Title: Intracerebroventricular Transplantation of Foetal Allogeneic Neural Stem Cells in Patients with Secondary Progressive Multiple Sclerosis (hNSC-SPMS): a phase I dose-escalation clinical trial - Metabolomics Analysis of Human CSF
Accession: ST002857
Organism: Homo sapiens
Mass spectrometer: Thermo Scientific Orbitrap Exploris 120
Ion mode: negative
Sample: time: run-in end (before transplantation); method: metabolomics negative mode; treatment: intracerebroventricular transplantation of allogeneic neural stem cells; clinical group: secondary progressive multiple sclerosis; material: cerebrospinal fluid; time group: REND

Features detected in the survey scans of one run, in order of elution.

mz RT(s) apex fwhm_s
874.6732 37 1.0e5 1
802.6709 37 9.8e4 2
425.0711 37 9.6e4 3
764.6722 37 9.4e4 2
355.0882 37 9.1e4 3
130.0227 37 8.8e4 3
301.9827 37 8.6e4 2
194.0273 37 8.6e4 3
275.1250 37 7.9e4 3
917.0131 37 6.8e4 1
152.9959 37 6.5e4 3
87.0087 38 6.7e5 3
267.0722 38 3.6e5 3
160.0616 38 2.7e5 3
178.9051 38 2.0e5 4
333.0594 38 1.8e5 3
231.0987 38 1.6e5 3
606.3290 38 1.6e5 1
169.8316 38 1.6e5 3
499.6567 38 1.3e5 2
264.9056 38 1.3e5 4
574.1090 38 1.2e5 3
840.6692 38 1.1e5 2
606.9943 38 1.0e5 2
396.1149 38 9.0e4 2
838.5060 38 9.0e4 2
517.9892 38 8.3e4 2
648.1282 38 8.0e4 3
250.9763 38 7.8e4 3
229.0118 38 7.8e4 4
768.0002 38 7.2e4 2
117.0194 38 1.1e6 5
171.0064 38 1.0e6 3
694.6670 38 2.6e5 2
193.0353 38 2.6e5 2
695.9988 38 2.2e5 1
692.6702 38 1.6e5 2
498.9903 38 1.5e5 2
230.0670 38 1.5e5 4
719.1490 38 1.4e5 2
